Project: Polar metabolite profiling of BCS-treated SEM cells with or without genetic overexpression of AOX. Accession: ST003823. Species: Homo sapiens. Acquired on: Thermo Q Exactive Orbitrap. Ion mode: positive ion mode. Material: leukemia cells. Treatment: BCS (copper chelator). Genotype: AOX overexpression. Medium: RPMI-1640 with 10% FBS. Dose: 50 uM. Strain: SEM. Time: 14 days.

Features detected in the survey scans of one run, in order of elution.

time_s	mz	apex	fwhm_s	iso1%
1110	308.855	1.3e5	11	-
1110	600.730	1.0e5	8	-
1110	328.864	9.7e4	11	-
1110	534.760	9.5e4	6	-
1110	331.000	9.4e4	108	-
1110	472.784	7.9e4	14	-
1110	578.747	7.6e4	6	-
1110	496.829	7.2e4	9	-
1110	240.886	6.9e4	11	-
1110	558.826	6.7e4	8	-
1110	602.791	6.0e4	9	-
1110	160.893	5.6e4	14	-
1110	662.728	5.2e4	8	-
1110	412.846	5.1e4	8	-
1110	496.764	4.9e4	6	-
1112	428.793	2.0e5	9	-
1112	202.891	1.6e5	17	-
1112	450.802	9.4e4	8	-
1112	144.933	9.1e4	11	-
1112	390.799	7.4e4	8	-
1112	616.700	5.3e4	8	-
1112	512.738	5.1e4	6	-
1112	656.720	4.8e4	6	-
1112	534.784	4.6e4	6	-
1112	430.792	4.3e4	6	-
1112	618.762	3.9e4	6	-
1113	388.801	3.2e5	9	-
1113	366.819	1.5e5	9	-
1113	444.768	1.4e5	9	-
1113	510.740	1.3e5	9	-
1113	488.758	9.4e4	8	-
1113	244.883	8.7e4	15	-
1113	512.802	6.9e4	14	-
1113	428.818	5.9e4	8	-
1113	528.777	5.7e4	12	-
1113	550.760	5.4e4	11	-
1113	632.674	5.4e4	11	-
1113	566.704	5.3e4	9	-
1113	588.713	4.3e4	11	-
1113	574.801	4.3e4	12	-
1113	650.711	4.0e4	11	-
1113	610.691	4.0e4	9	-
1113	446.766	3.8e4	9	-
1115	404.775	2.0e5	14	-
1115	80.953	1.5e5	18	-
1115	324.828	1.4e5	9	-
1115	526.714	1.3e5	11	-
1115	460.742	9.5e4	12	-
1115	406.773	9.0e4	11	-
1115	466.775	9.0e4	14	-
1115	344.838	8.5e4	14	-
1115	192.138	8.4e4	102	-
1115	156.945	6.2e4	20	-
1115	590.775	4.6e4	11	-
1115	528.712	4.0e4	11	-
1116	338.804	3.8e5	14	-
1116	260.857	1.9e5	17	-
1116	382.793	1.7e5	19	-
1116	340.802	1.1e5	14	-
1116	160.895	8.1e4	14	-
1116	444.793	7.5e4	15	-
1116	566.730	5.4e4	12	-
1116	628.729	5.4e4	14	-
1116	384.791	5.3e4	14	-
1116	280.161	5.0e4	100	-
1116	544.687	4.1e4	12	-
1118	354.778	3.0e5	15	-
1118	420.749	1.7e5	15	-
1118	218.865	1.5e5	20	-
1118	360.812	1.1e5	15	-
1118	482.750	9.0e4	14	-
1118	542.689	8.8e4	14	-
1118	544.751	7.9e4	25	-
1118	476.716	7.5e4	15	-
1118	520.707	7.2e4	14	-
1118	176.868	7.1e4	15	-
1118	504.733	6.5e4	12	-
1118	218.110	6.1e4	105	-
1118	644.703	6.1e4	25	-
1118	422.747	6.0e4	14	-
1118	606.750	5.9e4	12	-
1118	582.704	5.1e4	17	-
1118	238.890	4.8e4	12	-
1118	438.721	4.7e4	25	-
1118	728.684	4.0e4	19	-
1118	766.636	3.9e4	9	-
1119	114.091	5.8e5	95	-
1119	96.927	5.4e5	19	-
1119	232.841	3.0e5	14	-
1119	276.830	2.7e5	14	-
1119	398.767	1.9e5	15	-
1119	180.871	1.4e5	15	-
1119	356.776	1.0e5	15	-
1119	460.768	9.6e4	22	-
1119	560.722	8.3e4	14	-
1119	234.839	7.9e4	17	-
1119	393.289	6.2e4	102	-
1119	400.765	5.8e4	20	-
1119	262.855	4.5e4	15	-
1119	682.655	4.4e4	23	-
1119	185.117	4.0e4	93	-
1119	662.677	3.9e4	20	-
1119	642.641	3.9e4	6	-
1121	161.904	1.2e5	23	-
1121	138.919	9.5e4	20	-
1121	213.159	6.3e4	102	-
1121	429.237	5.9e4	26	-
1121	176.883	5.6e4	15	-
1121	782.611	4.7e4	22	-
1121	666.686	4.0e4	26	-
1122	558.659	8.0e4	23	-
1122	536.681	6.4e4	14	-
1122	124.039	4.3e4	101	-
1122	620.658	3.9e4	23	-
1124	314.786	5.3e5	15	-
1124	316.783	2.0e5	12	-
1124	376.785	1.5e5	15	-
1124	436.723	1.2e5	17	-
1124	414.741	1.0e5	12	-
1124	622.720	7.7e4	15	-
1124	498.724	7.0e4	14	-
1124	598.679	6.7e4	20	-
1124	378.783	5.9e4	14	-
1124	514.697	5.7e4	15	-
1124	372.749	5.6e4	19	-
1124	178.879	5.0e4	17	-
1124	492.690	4.9e4	22	-
1124	744.660	4.0e4	22	-
1124	624.719	3.9e4	20	-
1126	250.050	1.7e5	32	-
1126	370.751	1.4e5	14	-
1126	476.741	8.1e4	14	-
1126	660.678	7.4e4	20	-
1126	172.919	7.0e4	25	-
1126	278.828	6.8e4	17	-
1126	576.696	5.5e4	17	-
1126	698.630	5.5e4	15	-
1126	452.697	5.0e4	17	-
1126	254.864	4.9e4	19	-
1126	574.634	4.9e4	19	-
1126	638.695	4.6e4	15	-
1126	338.829	4.4e4	17	-
1126	416.739	4.3e4	17	-
1126	760.628	4.0e4	20	-
1126	614.649	3.9e4	14	-
1127	193.143	7.7e4	108	-
1127	222.112	4.5e4	97	-
1127	256.175	4.0e4	97	-
1129	322.830	3.2e5	8	-
1129	194.117	1.1e5	105	-
1129	160.180	6.9e4	30	-
1130	154.044	1.1e5	102	-
1130	366.819	9.0e4	8	-
1130	161.164	8.2e4	104	-
1130	304.247	7.9e4	108	-
1130	187.180	5.6e4	102	-
1130	434.332	5.5e4	101	-
1130	112.039	5.1e4	101	-
1130	155.070	4.6e4	98	-
1130	421.320	4.4e4	78	-
1130	253.179	4.3e4	101	-
1130	528.777	3.8e4	17	-
1130	277.199	3.8e4	93	-
1135	190.049	4.6e4	101	-
1136	343.143	3.8e4	30	-
1138	168.123	6.0e4	102	-
1138	138.055	4.8e4	98	-
1143	306.857	1.5e5	17	-
1143	428.794	5.1e4	14	-
1143	510.740	4.5e4	9	-
1144	250.987	5.1e4	100	-
1146	372.827	8.1e4	19	-
1146	412.820	5.1e4	20	-
1146	494.766	4.4e4	14	-
1149	399.248	1.1e5	101	-
1151	250.891	2.1e5	30	-
1151	290.883	1.6e5	25	-
1151	184.920	1.5e5	22	-
1151	312.899	4.6e4	38	-
1152	202.917	4.1e4	30	-
1155	172.133	1.2e5	111	-
1157	152.047	3.4e5	113	-
1157	228.195	1.8e5	113	-
1157	396.846	7.6e4	14	-
1157	356.854	7.6e4	16	-
1158	234.917	3.0e5	22	-
1158	274.910	2.2e5	14	-
1158	340.880	1.1e5	9	-
1158	380.872	8.3e4	11	-
1158	446.844	6.0e4	20	-
1158	116.070	4.3e4	100	-
1162	144.982	3.7e5	83	-
1162	390.875	4.3e4	56	-
1163	169.085	4.4e4	100	-
1165	139.018	7.4e4	78	-
1166	157.133	5.6e4	102	-
1168	168.946	2.0e5	31	-
1168	130.050	9.0e4	108	-
1168	180.964	4.0e4	52	-
1169	146.980	1.3e5	81	-
